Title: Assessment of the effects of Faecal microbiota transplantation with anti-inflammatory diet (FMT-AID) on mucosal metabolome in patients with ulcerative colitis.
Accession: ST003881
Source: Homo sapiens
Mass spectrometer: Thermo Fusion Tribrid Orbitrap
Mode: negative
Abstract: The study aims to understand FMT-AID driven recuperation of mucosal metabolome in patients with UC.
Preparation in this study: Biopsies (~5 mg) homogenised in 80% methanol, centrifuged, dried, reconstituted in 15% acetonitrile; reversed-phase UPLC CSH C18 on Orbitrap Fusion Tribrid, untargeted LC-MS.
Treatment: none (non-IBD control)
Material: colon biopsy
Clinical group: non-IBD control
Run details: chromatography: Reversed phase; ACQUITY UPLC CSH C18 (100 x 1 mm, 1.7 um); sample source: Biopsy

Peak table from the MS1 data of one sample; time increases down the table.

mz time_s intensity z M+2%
279.7674 110 6.1e4 - -
189.8708 110 5.8e4 - -
206.8401 110 5.2e4 - -
181.8389 110 4.9e4 - -
165.8439 110 4.8e4 - -
172.8678 110 4.7e4 - -
124.8912 110 4.0e4 - -
126.8810 110 3.7e4 - -
359.8799 110 3.1e4 - -
248.9787 110 2.7e4 - -
409.0521 110 2.6e4 - -
171.8319 110 2.4e4 - -
281.7644 110 2.0e4 - -
450.1423 110 1.9e4 - -
126.8899 110 1.6e4 - -
129.8672 110 1.6e4 - -
112.0515 110 1.6e4 - -
223.9009 110 1.5e4 - -
185.8751 112 2.7e5 1 41
220.8554 112 2.5e5 - -
339.8536 112 2.0e5 - -
341.8507 112 1.9e5 - -
119.9469 112 1.7e5 - -
122.8941 112 1.6e5 - -
102.9568 112 1.3e5 - -
227.8944 112 1.0e5 - -
185.9940 112 1.0e5 - -
279.9083 112 8.5e4 - -
164.9272 112 8.0e4 - -
170.8708 112 6.9e4 - -
349.8824 112 6.7e4 - -
343.8476 112 5.8e4 - -
184.8786 112 5.7e4 - -
219.8627 112 5.3e4 - -
233.8778 112 5.0e4 - -
121.9439 112 4.8e4 - -
104.9538 112 4.7e4 - -
189.8616 112 4.5e4 - -
124.8945 112 4.5e4 - -
231.8633 112 4.5e4 - -
136.9097 112 3.9e4 - -
159.8786 112 3.5e4 - -
267.8559 112 3.2e4 - -
187.9912 112 3.1e4 - -
181.9174 112 3.0e4 - -
227.8429 112 2.8e4 - -
281.9054 112 2.8e4 - -
295.0940 112 2.8e4 - -
414.0441 112 2.8e4 - -
137.8990 112 2.6e4 - -
166.9243 112 2.3e4 - -
251.8225 112 2.3e4 - -
161.8756 112 2.1e4 - -
201.0416 112 2.1e4 - -
182.8999 112 2.0e4 - -
287.9263 112 1.5e4 - -
193.0240 112 1.3e4 - -
243.7554 113 1.7e5 - -
218.8172 113 1.5e5 - -
220.8143 113 1.4e5 - -
160.0615 113 1.2e5 - -
229.8820 113 1.1e5 - -
213.8893 113 1.0e5 - -
231.8801 113 9.3e4 - -
180.8996 113 9.3e4 - -
135.9019 113 8.3e4 - -
200.0402 113 7.8e4 - -
228.8857 113 6.0e4 - -
215.8862 113 5.9e4 - -
351.8794 113 4.4e4 - -
199.8990 113 4.1e4 - -
222.8115 113 3.7e4 - -
230.8826 113 3.5e4 - -
213.8734 113 3.1e4 - -
283.9792 113 3.0e4 - -
136.8939 113 2.8e4 - -
182.8966 113 2.3e4 - -
219.9314 113 2.0e4 - -
93.0078 113 1.6e4 - -
143.0349 113 1.4e4 - -
141.9125 113 1.4e4 - -
135.0311 115 2.5e5 - -
222.8299 115 2.3e5 - -
224.8270 115 2.2e5 - -
187.8610 115 2.0e5 - -
219.8455 115 1.9e5 - -
163.8973 115 1.7e5 - -
265.8510 115 1.4e5 - -
119.9075 115 1.4e5 - -
242.0073 115 1.3e5 - -
197.9022 115 1.2e5 - -
221.8428 115 9.7e4 - -
263.8527 115 9.2e4 - -
301.8265 115 7.8e4 - -
299.8294 115 7.7e4 - -
201.9061 115 7.4e4 - -
267.8483 115 7.2e4 - -
165.8943 115 6.2e4 - -
256.8222 115 6.0e4 - -
253.8271 115 5.9e4 - -
